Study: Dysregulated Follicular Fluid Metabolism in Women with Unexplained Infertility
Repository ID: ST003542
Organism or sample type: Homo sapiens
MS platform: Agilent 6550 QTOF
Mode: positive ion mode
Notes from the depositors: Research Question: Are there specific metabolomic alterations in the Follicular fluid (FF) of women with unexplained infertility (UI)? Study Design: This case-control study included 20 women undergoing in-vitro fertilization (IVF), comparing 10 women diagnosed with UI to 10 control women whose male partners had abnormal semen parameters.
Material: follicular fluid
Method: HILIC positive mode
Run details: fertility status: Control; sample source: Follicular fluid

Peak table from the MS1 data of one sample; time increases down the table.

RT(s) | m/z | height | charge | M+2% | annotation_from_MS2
887 | 281.1495 | 1.2e4 | 1 | - |
887 | 511.2859 | 1.1e4 | 1 | - |
887 | 175.1167 | 1.1e4 | - | - |
887 | 412.2544 | 1.1e4 | 1 | - |
887 | 251.0320 | 1.1e4 | - | - |
887 | 494.2597 | 1.0e4 | - | - |
887 | 338.1705 | 9.8e3 | - | - |
887 | 483.2908 | 9.1e3 | 1 | - |
891 | 352.1862 | 2.8e4 | - | - |
891 | 308.1606 | 1.6e4 | - | - |
891 | 383.2283 | 1.0e4 | 1 | - |
891 | 341.2180 | 1.0e4 | - | - |
891 | 466.2650 | 9.1e3 | 1 | - |
894 | 395.2284 | 1.3e4 | 1 | - |
894 | 298.1469 | 9.1e3 | - | - |
894 | 379.1974 | 9.1e3 | - | - |
899 | 322.1757 | 1.2e4 | - | - |
899 | 391.1966 | 1.0e4 | - | - |
903 | 275.0932 | 5.9e4 | - | - |
959 | 305.1109 | 1.1e4 | 1 | - |
965 | 298.1761 | 1.3e4 | - | - |
968 | 426.2220 | 8.9e3 | - | - |
976 | 118.0854 | 7.8e4 | - | - |
976 | 405.2124 | 1.1e4 | - | - |
989 | 158.0615 | 5.5e4 | - | - |
989 | 175.0881 | 3.9e4 | 1 | 7 |
989 | 138.1260 | 1.1e4 | - | - |
992 | 274.2712 | 2.1e4 | 1 | - |
992 | 623.4465 | 2.0e4 | - | - |
992 | 579.4205 | 1.9e4 | - | - |
992 | 557.4103 | 1.9e4 | - | - |
992 | 645.4622 | 1.8e4 | 2 | - |
992 | 832.6281 | 1.7e4 | - | - |
992 | 788.6023 | 1.7e4 | - | - |
992 | 667.4725 | 1.6e4 | - | - |
992 | 744.5761 | 1.5e4 | - | - |
992 | 876.6536 | 1.5e4 | - | - |
992 | 150.1260 | 1.4e4 | 1 | - |
992 | 436.1869 | 1.4e4 | - | - |
992 | 920.6796 | 1.3e4 | - | - |
992 | 179.0830 | 1.2e4 | - | - |
992 | 656.5236 | 1.1e4 | - | - |
998 | 609.2759 | 2.0e5 | 1 | 6 | C33H41N2O9+
998 | 413.2625 | 1.3e5 | 1 | - |
998 | 772.6080 | 4.7e4 | - | - |
998 | 816.6334 | 4.5e4 | 1 | - |
998 | 728.5817 | 4.5e4 | 1 | - |
998 | 860.6594 | 4.1e4 | - | - |
998 | 684.5559 | 4.0e4 | - | - |
998 | 904.6851 | 3.2e4 | 1 | - |
998 | 369.3803 | 3.1e4 | 1 | - |
998 | 593.4368 | 2.7e4 | 2 | - |
998 | 571.4240 | 2.5e4 | - | - |
998 | 549.4106 | 2.4e4 | - | - |
998 | 527.3979 | 2.3e4 | - | - |
998 | 505.3847 | 1.9e4 | - | - |
998 | 659.4755 | 1.5e4 | - | - |
998 | 304.2965 | 1.4e4 | 1 | - |
998 | 483.3716 | 1.3e4 | - | - |
998 | 393.2929 | 1.1e4 | - | - |
998 | 491.3694 | 1.0e4 | - | - |
1001 | 441.2938 | 2.2e5 | 1 | - |
1001 | 419.3120 | 1.9e5 | 1 | - |
1001 | 391.2804 | 8.0e4 | 1 | - |
1001 | 116.1057 | 6.8e4 | - | - |
1001 | 338.3382 | 3.8e4 | - | - |
1001 | 640.5296 | 3.5e4 | - | - |
1001 | 596.5040 | 3.2e4 | - | - |
1001 | 552.4783 | 2.5e4 | - | - |
1001 | 149.0224 | 2.0e4 | - | - |
1001 | 127.1464 | 1.8e4 | - | - |
1001 | 275.1614 | 1.4e4 | - | - |
1001 | 303.1858 | 1.3e4 | - | - |
1001 | 269.1986 | 1.1e4 | - | - |
1001 | 332.3280 | 9.3e3 | 1 | - |
1004 | 323.1724 | 4.3e4 | - | - |
1004 | 488.3897 | 3.9e4 | - | - |
1004 | 493.3478 | 3.6e4 | 1 | - |
1004 | 327.2497 | 2.5e4 | - | - |
1009 | 469.3240 | 1.8e4 | - | - |
1009 | 516.4198 | 1.6e4 | - | - |
1009 | 447.3426 | 1.4e4 | - | - |
1009 | 521.3762 | 1.4e4 | - | - |
1009 | 531.4019 | 9.3e3 | - | - |
1013 | 372.2393 | 1.3e4 | 1 | - |
1013 | 358.2242 | 1.1e4 | 1 | - |
1016 | 537.5308 | 1.6e5 | 1 | 6 | C34H69N2O2+
1016 | 559.5119 | 5.1e4 | 1 | 6 | C34H68N2NaO2+
1016 | 663.4477 | 4.6e4 | 1 | 9 |
1016 | 652.6289 | 3.9e4 | 1 | 9 |
1016 | 778.5461 | 2.0e4 | 1 | - |
1024 | 565.5618 | 1.5e5 | 1 | 7 |
1024 | 587.5431 | 4.6e4 | 1 | 7 |
1024 | 680.6598 | 3.2e4 | 1 | 11 |
1024 | 647.4529 | 2.8e4 | 1 | - |
1029 | 814.6252 | 1.0e4 | 1 | - |
1029 | 615.5737 | 9.2e3 | 1 | - |
1032 | 593.5921 | 2.9e4 | 1 | - |
1032 | 240.1234 | 1.6e4 | 1 | - |
1037 | 257.1985 | 4.0e4 | 1 | - |
1037 | 265.1185 | 1.4e4 | - | - |
1037 | 421.2074 | 1.1e4 | 1 | - |
1040 | 217.1683 | 6.7e5 | 1 | - |
1040 | 350.1707 | 3.9e4 | 1 | - |
1040 | 336.1555 | 2.7e4 | - | - |
1040 | 320.1602 | 2.3e4 | 1 | - |
1040 | 271.2139 | 1.7e4 | 1 | - |
1040 | 160.1102 | 1.6e4 | 1 | - |
1040 | 250.9851 | 1.4e4 | - | - |
1040 | 364.1865 | 1.2e4 | - | - |
1040 | 219.1807 | 1.0e4 | - | - |
1040 | 252.1597 | 1.0e4 | 1 | - |
1040 | 126.1262 | 9.0e3 | - | - |
1045 | 279.1343 | 4.8e4 | 1 | - |
1045 | 334.1760 | 1.2e4 | 1 | - |
1048 | 234.0745 | 9.1e3 | - | - |
1048 | 361.0908 | 9.0e3 | 1 | - |
1053 | 896.7623 | 3.9e4 | 1 | - |
1056 | 898.7774 | 6.7e4 | 1 | - | C57H100O6 [M+NH4]+
1056 | 872.7624 | 3.6e4 | 1 | - |
1056 | 820.7310 | 1.8e4 | 1 | - |
1056 | 808.7309 | 1.6e4 | 1 | - |
1056 | 794.7154 | 1.6e4 | 1 | - |
1056 | 834.7462 | 1.2e4 | 1 | - |
1056 | 846.7461 | 1.1e4 | 1 | - |
1056 | 595.3643 | 1.0e4 | 1 | - |
1056 | 903.7316 | 1.0e4 | 1 | - |
1056 | 782.7154 | 9.9e3 | 1 | - |
1056 | 768.6990 | 9.8e3 | 1 | - |
1061 | 874.7782 | 6.1e4 | 1 | - |
1061 | 900.7927 | 5.6e4 | 1 | - |
1061 | 902.8081 | 4.3e4 | 1 | 28 | C57H108NO6+
1061 | 114.0898 | 4.3e4 | 1 | - |
1061 | 848.7627 | 3.2e4 | 1 | - | C53H102NO6+
1061 | 822.7466 | 2.7e4 | 1 | - |
1061 | 824.7615 | 1.8e4 | 1 | 15 |
1061 | 796.7302 | 1.8e4 | 1 | - |
1061 | 338.3383 | 1.8e4 | - | - |
1061 | 836.7617 | 1.5e4 | 1 | - |
1061 | 810.7460 | 1.5e4 | 1 | - |
1061 | 879.7330 | 8.8e3 | - | - |
1064 | 876.7934 | 6.1e4 | 1 | 25 |
1064 | 850.7777 | 4.4e4 | 1 | 23 |
1064 | 881.7470 | 8.9e3 | 1 | - |
1319 | 250.9857 | 1.2e5 | - | - |
1319 | 294.9491 | 1.1e5 | - | - |
1319 | 272.9670 | 7.4e4 | - | - |
1319 | 310.9225 | 2.7e4 | - | - |
1319 | 265.0009 | 1.5e4 | - | - |
1328 | 241.1460 | 7.0e4 | 1 | 5 |
1348 | 371.1593 | 5.5e4 | 1 | 6 |
1348 | 373.1176 | 1.3e4 | 1 | 15 |
1348 | 387.1330 | 1.3e4 | - | - |
1348 | 429.1173 | 1.0e4 | 1 | 38 |
1353 | 357.1439 | 6.7e4 | 1 | 5 |
1353 | 415.1016 | 1.3e4 | 1 | 38 |
1357 | 343.1280 | 2.6e4 | 1 | - |
